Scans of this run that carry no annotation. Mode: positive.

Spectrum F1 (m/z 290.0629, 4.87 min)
strong (>30%): 273.054 255.041 253.046 225.068 219.022 207.054 179.060
medium (5-30%): 263.014 262.044 255.089 249.234 239.025 237.028 226.071 180.064 170.053 168.035 137.020

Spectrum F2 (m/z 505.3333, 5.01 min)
strong (>30%): 505.334
medium (5-30%): 497.723 441.308 430.236 413.268 401.223 379.006 376.097 347.739 275.989 264.943 251.127 240.074 226.019 187.057 169.075 165.069 148.999

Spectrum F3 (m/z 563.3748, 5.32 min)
strong (>30%): 563.376
medium (5-30%): 500.206 498.713 477.128 429.198 398.898 387.091 339.709 325.168 296.970 287.130 277.869 275.161 267.103 212.049 199.113 104.042 72.938

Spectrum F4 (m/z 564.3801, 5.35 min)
strong (>30%): 564.375 561.352 560.708 380.776 360.211 352.910 336.076 321.935 311.969 278.140 271.053 265.104 232.860 228.169 215.134 129.053 122.099 50.011

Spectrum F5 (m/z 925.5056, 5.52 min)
strong (>30%): 923.019 922.007
medium (5-30%): 921.374 862.172 725.013 640.073 469.029 424.364 392.956 298.151 297.266 279.189 207.170 177.193 160.033 148.953 121.099 119.949

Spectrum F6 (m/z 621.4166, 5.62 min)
strong (>30%): 621.416
medium (5-30%): 550.027 547.187 540.007 534.975 465.788 465.170 439.918 385.941 373.015 371.194 360.177 310.955 289.946 267.941 210.067 175.127 168.042

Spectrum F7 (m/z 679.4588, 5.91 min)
strong (>30%): 679.463
medium (5-30%): 672.784 585.266 575.024 547.527 538.918 526.047 437.196 371.409 318.843 312.092 295.121 231.122 194.004 182.155 175.129 151.005 118.095

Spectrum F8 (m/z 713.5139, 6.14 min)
strong (>30%): 300.310 299.304
medium (5-30%): 625.023 587.022 491.048 442.841 437.188 399.922 371.205 333.076 311.232 309.142 301.307 283.269 282.276 247.239 169.134 95.883

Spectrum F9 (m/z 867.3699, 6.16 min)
strong (>30%): 453.167
medium (5-30%): 455.168 454.170

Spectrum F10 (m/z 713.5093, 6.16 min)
strong (>30%): 299.304
medium (5-30%): 615.670 585.559 575.508 544.108 539.140 462.850 455.077 438.199 437.189 353.161 301.176 300.309 290.159 274.189 273.091 150.971 127.145

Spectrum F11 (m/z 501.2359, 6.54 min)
strong (>30%): 409.185 353.163 335.151
medium (5-30%): 443.004 410.193 354.170 337.157 336.158 335.197 318.144 317.180 317.147 317.102 279.062 278.120 149.042 147.083 130.998

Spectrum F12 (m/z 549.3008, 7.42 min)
strong (>30%): 379.170
medium (5-30%): 549.302 496.744 397.192 381.211 381.170 380.170 379.235 341.278 250.176 245.953 235.122 234.113 233.185 233.114 149.018 104.993 86.107

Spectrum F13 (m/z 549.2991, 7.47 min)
strong (>30%): 379.169
medium (5-30%): 549.295 479.296 438.909 428.012 408.205 401.099 380.178 380.105 351.135 305.125 247.204 244.949 233.110 191.102 173.078 135.077 104.993

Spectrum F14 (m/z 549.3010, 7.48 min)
strong (>30%): 379.168
medium (5-30%): 549.302 465.264 381.177 380.169 379.292 354.211 341.263 319.208 287.996 234.111 233.117 230.137 191.110 177.095 153.135 149.011 114.026

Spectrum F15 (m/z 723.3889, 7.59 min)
strong (>30%): 723.394 525.225
medium (5-30%): 720.305 685.991 685.445 631.446 578.692 578.536 527.229 526.236 525.306 509.806 474.227 418.252 407.243 135.093 129.042 105.109

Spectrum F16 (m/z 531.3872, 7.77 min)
strong (>30%): 531.388
medium (5-30%): 475.211 453.396 414.039 394.333 366.202 343.233 327.236 243.903 231.077 194.110 188.108 180.904 167.139 139.076 133.061 114.054 107.968

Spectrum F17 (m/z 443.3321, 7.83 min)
strong (>30%): 443.330
medium (5-30%): 440.348 437.001 382.330 343.202 338.332 301.300 299.254 282.136 267.197 232.878 203.995 175.151 167.111 159.081 157.082 115.054 73.006

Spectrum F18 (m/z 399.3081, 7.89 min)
strong (>30%): 399.307
medium (5-30%): 383.275 339.342 338.307 334.246 330.217 311.299 285.240 281.002 268.033 252.913 242.096 214.118 165.051 164.980 164.939 146.866 130.998

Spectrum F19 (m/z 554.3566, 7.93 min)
strong (>30%): 552.351 494.306 438.298 407.280 366.213 357.191 352.948 346.003 335.239 244.928 225.111 211.129 203.020 199.124 186.150 186.123 169.046 117.089

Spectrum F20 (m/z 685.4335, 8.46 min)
strong (>30%): 685.434 353.264
medium (5-30%): 683.425 609.396 582.023 516.316 486.947 448.746 383.142 354.266 353.168 233.187 227.125 208.052 191.025
weak (<5%): 458.195 246.879 180.893

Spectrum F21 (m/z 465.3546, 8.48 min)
strong (>30%): 465.354
medium (5-30%): 463.292 447.236 417.101 394.352 368.352 353.266 349.186 345.259 311.293 290.213 194.117 185.042 184.923 147.078 135.081 97.997 85.099

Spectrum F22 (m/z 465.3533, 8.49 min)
strong (>30%): 465.353
medium (5-30%): 448.284 427.194 385.192 368.373 368.343 353.223 325.372 312.301 311.092 305.146 289.175 257.240 223.976 197.098 195.130 184.950 96.919

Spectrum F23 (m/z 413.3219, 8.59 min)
strong (>30%): 413.322
medium (5-30%): 411.470 410.954 410.466 406.966 353.352 302.146 295.186 250.258 234.139 212.002 189.873 181.150 181.102 178.872 163.110 147.117 103.037

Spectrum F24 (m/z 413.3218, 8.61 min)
strong (>30%): 413.323
medium (5-30%): 411.474 373.073 371.160 367.035 366.399 357.143 356.137 327.074 301.136 299.250 242.291 197.126 184.891 151.110 148.117 137.057 86.093

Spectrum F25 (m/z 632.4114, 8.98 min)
strong (>30%): 632.411
medium (5-30%): 630.406 602.200 572.388 532.825 520.290 506.345 413.262 375.781 349.249 333.214 308.150 301.215 165.092 153.054 141.085 109.100 93.068

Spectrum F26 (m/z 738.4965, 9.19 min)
strong (>30%): 381.298 164.010
medium (5-30%): 738.503 736.464 736.351 735.482 735.443 696.470 653.423 599.495 598.487 382.297 311.151 273.150 271.143 197.090 184.890 184.070

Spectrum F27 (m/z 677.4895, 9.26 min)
strong (>30%): 663.451 607.385
medium (5-30%): 664.457 663.533 618.569 608.397 576.579 537.490 534.763 495.335 493.121 468.667 446.702 393.807 309.187 232.153 175.135 115.072

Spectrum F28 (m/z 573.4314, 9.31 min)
strong (>30%): 573.433
medium (5-30%): 567.882 487.224 435.207 427.297 419.008 371.167 357.147 329.155 317.255 305.181 289.165 252.092 205.791 203.119 175.033 167.031 84.079

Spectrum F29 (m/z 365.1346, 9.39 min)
strong (>30%): 365.137 325.117 324.365 312.869 305.149 271.113 240.237 198.222 184.896 110.091

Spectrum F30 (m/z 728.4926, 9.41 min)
strong (>30%): 686.439 685.434
medium (5-30%): 687.446 273.189 215.146
weak (<5%): 728.491 644.551 591.548 494.818 369.305 244.166 227.135 221.138 197.121 186.121 175.132 164.008 117.093

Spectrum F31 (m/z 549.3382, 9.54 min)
strong (>30%): 549.339 547.382 546.370 439.226 437.218 185.079 183.068 165.055
medium (5-30%): 491.333 377.191 299.000 298.364 297.201 296.903 177.079 167.082 166.054 149.060

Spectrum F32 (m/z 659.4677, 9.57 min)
strong (>30%): 659.469 607.386 551.324 495.261 439.207
medium (5-30%): 657.441 613.348 514.330 472.332 414.240 367.236 331.235 295.131 236.227 195.063 193.199 145.048 127.040

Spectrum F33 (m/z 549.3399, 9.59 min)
strong (>30%): 549.339 546.379 489.317 431.292 377.190 376.181 298.346 183.061 182.896 165.053 137.057
medium (5-30%): 515.048 487.351 462.397 317.177 316.187 279.122 222.106

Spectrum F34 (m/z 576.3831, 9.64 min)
strong (>30%): 576.377 537.306
medium (5-30%): 574.353 538.310 537.367 500.369 496.774 421.351 378.226 292.228 254.144 252.161 247.089 203.133 187.154 166.091 133.088 132.101

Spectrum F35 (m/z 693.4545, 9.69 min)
strong (>30%): 693.455 551.501
medium (5-30%): 691.454 689.435 607.391 553.522 552.495 550.486 549.478 523.356 505.353 446.262 437.214 239.234 237.289 216.141 211.101 150.100

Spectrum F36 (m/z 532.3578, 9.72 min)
strong (>30%): 532.356
medium (5-30%): 530.336 530.268 437.232 318.034 269.169 236.129 221.133 211.126 211.083 210.116 188.104 161.171 144.075 123.043 118.084 101.059 70.897

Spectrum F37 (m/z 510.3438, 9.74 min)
strong (>30%): 510.342
medium (5-30%): 507.330 493.415 469.319 429.399 371.158 343.128 340.074 311.165 295.227 258.914 143.820 136.116 135.128 127.152 118.090 113.062 107.021

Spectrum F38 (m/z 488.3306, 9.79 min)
strong (>30%): 488.330
medium (5-30%): 486.385 486.219 417.250 404.974 397.453 376.332 367.332 361.223 305.201 303.142 278.183 272.217 259.176 221.188 204.077 176.004 137.178

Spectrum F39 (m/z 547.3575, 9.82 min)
strong (>30%): 413.272 157.084
medium (5-30%): 545.362 414.265 401.231 353.258 320.161 319.148 302.955 301.141 257.265 211.198 186.082 159.089 158.082 156.134 134.039 80.993

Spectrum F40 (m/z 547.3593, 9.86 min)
strong (>30%): 413.265 157.082
medium (5-30%): 545.373 544.429 511.976 474.309 415.265 414.267 407.230 381.254 353.221 302.139 301.137 257.744 249.950 223.096 189.010 171.071

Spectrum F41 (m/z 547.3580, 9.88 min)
strong (>30%): 413.264 301.141 157.083
medium (5-30%): 473.287 429.284 414.271 323.235 293.130 270.240 219.178 199.110 184.885 182.111 163.148 158.087 124.117 113.060 101.063

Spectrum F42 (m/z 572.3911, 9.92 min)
strong (>30%): 572.390 202.122
medium (5-30%): 527.360 513.384 512.372 462.283 461.299 460.263 443.289 402.239 400.248 288.122 267.142 266.142 249.132 248.127 177.088 107.147

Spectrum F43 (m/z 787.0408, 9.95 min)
strong (>30%): 787.042 768.042 630.921 621.931 448.970 358.158 355.279 330.220 314.210 300.169 264.173 215.142 198.998 186.125 175.131 117.093 87.090 87.043

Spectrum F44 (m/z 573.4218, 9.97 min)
strong (>30%): 573.423 461.297
medium (5-30%): 571.428 571.369 570.459 512.371 472.985 462.295 390.328 366.080 332.237 331.232 253.128 249.112 247.106 241.075 190.155 177.093

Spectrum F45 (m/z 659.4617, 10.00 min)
strong (>30%): 659.462 292.153
medium (5-30%): 600.429 599.440 577.457 548.333 547.334 495.269 487.316 466.343 465.334 353.208 335.194 334.125 307.181 280.160 222.071 117.093

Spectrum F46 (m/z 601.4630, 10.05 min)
strong (>30%): 601.463
medium (5-30%): 599.656 599.455 540.992 445.313 397.227 359.171 340.364 324.243 295.186 260.164 239.138 216.916 176.067 168.070 134.085 117.090
weak (<5%): 162.910

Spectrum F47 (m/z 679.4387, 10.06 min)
strong (>30%): 679.441 677.411
medium (5-30%): 677.540 632.455 620.411 609.387 607.409 577.455 567.306 551.326 525.353 495.259 477.330 257.111 231.089 195.104 149.101 117.090

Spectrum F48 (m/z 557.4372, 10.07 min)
strong (>30%): 557.438
medium (5-30%): 555.400 512.992 511.413 434.340 431.230 409.005 386.301 301.783 205.192 201.039 190.119 185.895 184.888 183.065 153.034 137.129 107.050

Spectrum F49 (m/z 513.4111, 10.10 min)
strong (>30%): 513.411
medium (5-30%): 510.313 469.312 411.074 283.261 256.091 166.908
weak (<5%): 507.577 452.202 424.421 408.776 371.159 294.043 282.246 274.271 246.034 225.884 184.887

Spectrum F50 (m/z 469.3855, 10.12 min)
strong (>30%): 469.385
weak (<5%): 466.368 414.472 312.103 283.259 272.930 240.160 239.302 235.126 214.048 195.956 184.977 172.123 150.025 149.130 121.097 118.086 116.056

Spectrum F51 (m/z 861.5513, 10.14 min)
strong (>30%): 581.238 527.296 471.237 415.176
medium (5-30%): 861.552 731.407 693.364 676.356 675.351 638.310 637.300 619.289 582.238 563.227 528.302 472.235 417.185 416.181

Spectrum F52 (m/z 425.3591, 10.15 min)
strong (>30%): 425.359
weak (<5%): 412.357 409.335 398.381 381.263 368.430 335.173 319.350 319.301 310.352 205.161 201.078 198.880 186.929 157.091 133.088 107.087 89.060

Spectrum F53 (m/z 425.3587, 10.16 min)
strong (>30%): 425.358
weak (<5%): 399.278 383.321 371.148 351.295 345.355 337.195 322.911 311.081 285.807 269.091 238.254 233.151 218.053 207.099 154.944 130.164 105.068

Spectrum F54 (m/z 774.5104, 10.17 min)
strong (>30%): 774.512
medium (5-30%): 772.490 771.492 715.490 714.490 605.467 603.365 350.223 349.264 336.159 334.163 332.144 306.178 233.179 233.151 200.122 132.104 79.054

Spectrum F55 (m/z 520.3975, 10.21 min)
strong (>30%): 520.395 278.134 251.142 250.143 191.105
medium (5-30%): 518.358 517.461 296.147 233.140 232.137 220.078 208.057 203.133 188.103 161.091 122.103 95.090 77.005

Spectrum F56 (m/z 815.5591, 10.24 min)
strong (>30%): 815.563 813.585 273.190 261.171 186.123 175.132 117.090 115.075
medium (5-30%): 813.083 656.369 488.976 402.231 322.203 252.869 251.184 244.163 233.176 132.099

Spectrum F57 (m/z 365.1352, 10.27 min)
strong (>30%): 363.154 352.389 350.332 349.313 348.285 347.139 294.217 275.165 184.887 184.165 140.960 110.104
medium (5-30%): 365.134 208.130 80.947

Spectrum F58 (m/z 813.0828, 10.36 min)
strong (>30%): 813.091 811.513 810.636 809.526 643.415 563.961 390.230 389.296 331.228 273.181 252.161 233.171 229.143 186.127 185.960 175.132 130.166 117.091

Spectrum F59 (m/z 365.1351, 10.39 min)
strong (>30%): 363.168 346.794 323.084 322.812 307.271 295.086 284.292 279.235 235.232 185.884 184.161 183.183 176.028 156.086 136.093 109.100 83.085 80.961

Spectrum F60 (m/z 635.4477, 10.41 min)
strong (>30%): 635.447 633.433
medium (5-30%): 633.527 633.280 632.408 594.991 530.565 524.321 523.316 467.193 409.181 364.173 363.177 282.821 202.052 184.888 147.085 128.142

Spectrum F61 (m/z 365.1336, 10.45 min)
strong (>30%): 365.137 363.274 324.336 308.185 296.276 284.294 271.231 205.078 184.890 184.178 183.186 109.086
medium (5-30%): 211.146 167.856

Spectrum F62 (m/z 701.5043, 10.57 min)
strong (>30%): 701.502
medium (5-30%): 698.437 676.956 676.588 589.374 563.496 459.332 447.379 446.799 403.224 353.243 350.365 321.264 255.166 215.154 172.039 145.055 97.105

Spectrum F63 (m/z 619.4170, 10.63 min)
strong (>30%): 619.424 617.392 616.578 559.509
medium (5-30%): 617.458 616.414 582.881 533.503 507.291 466.285 371.239 269.159 265.191 258.942 230.116 199.132 190.898 143.084

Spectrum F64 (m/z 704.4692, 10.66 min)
strong (>30%): 704.467 702.505 701.505
medium (5-30%): 700.981 563.504 503.313 467.214 304.726 281.135 259.163 244.182 233.178 206.140 186.123 175.035 157.122 101.099 87.045

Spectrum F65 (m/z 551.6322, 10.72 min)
strong (>30%): 551.633
medium (5-30%): 549.992 548.405 515.297 513.399 506.266 483.187 467.195 328.215 327.207 293.174 279.116 277.329 245.797 242.842 204.058 130.171 123.039

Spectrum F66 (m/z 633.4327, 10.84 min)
strong (>30%): 633.431 631.400 522.309
medium (5-30%): 631.516 629.534 522.373 521.305 456.537 409.182 405.327 376.109 371.163 359.201 308.283 297.119 261.142 170.910 132.985

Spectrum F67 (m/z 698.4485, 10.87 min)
strong (>30%): 698.451 662.454 655.916 645.352 598.498 565.558 503.353 412.268 319.208 302.015 261.167 226.947 223.091 215.144 186.121 176.068 121.069 99.082

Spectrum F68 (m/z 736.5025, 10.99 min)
strong (>30%): 736.498 734.492 733.582 733.488 673.463 297.096 239.092
medium (5-30%): 674.454 673.659 668.443 563.361 477.322 333.275 235.095 191.069 176.115 164.009 87.045

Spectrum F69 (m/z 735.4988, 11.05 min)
strong (>30%): 735.497 733.485
medium (5-30%): 733.545 731.520 676.489 675.471 673.460 673.453 670.454 409.230 369.220 297.093 240.088 239.093 235.909 215.143 206.141 193.080

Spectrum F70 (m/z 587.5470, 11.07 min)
strong (>30%): 587.548
medium (5-30%): 584.572 584.504 548.463 505.332 441.300 435.282 433.314 351.229 347.002 341.213 328.903 227.159 216.920 193.050 175.138 122.106 107.968

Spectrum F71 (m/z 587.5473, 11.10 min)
strong (>30%): 587.548
medium (5-30%): 584.393 487.330 447.384 445.427 380.750 377.248 375.239 321.141 283.260 282.270 217.072 190.142 184.896 117.088 115.071 109.107 96.925

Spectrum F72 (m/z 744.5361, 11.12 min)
strong (>30%): 744.533
medium (5-30%): 742.525 740.504 683.410 632.409 408.172 272.106 269.910 233.081 229.068 228.085 216.922 212.918 203.123 200.954 177.068 117.090 87.046

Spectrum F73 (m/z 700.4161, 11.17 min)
strong (>30%): 700.414
medium (5-30%): 698.459 685.476 611.893 573.895 467.811 381.242 369.947 357.226 319.219 313.199 255.058 199.127 186.119 185.077 153.054 139.115 107.962

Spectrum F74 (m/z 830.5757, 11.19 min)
strong (>30%): 830.575
medium (5-30%): 828.559 771.563 770.540 352.177 334.171 288.162
weak (<5%): 763.285 692.597 593.432 575.354 510.915 503.577 395.103 229.144 206.156 203.125 87.045

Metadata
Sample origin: Pseudomonas aeruginosa
MS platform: maXis
Preparation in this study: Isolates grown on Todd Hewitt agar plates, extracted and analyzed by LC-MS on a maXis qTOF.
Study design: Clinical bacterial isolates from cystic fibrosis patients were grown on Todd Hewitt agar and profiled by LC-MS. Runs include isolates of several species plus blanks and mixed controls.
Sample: medium: Todd Hewitt agar; material: clinical isolate from cystic fibrosis patient
Data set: CF Strains Todd Hewitt Agar
Keywords: Cystic fibrosis, bacterial isolates
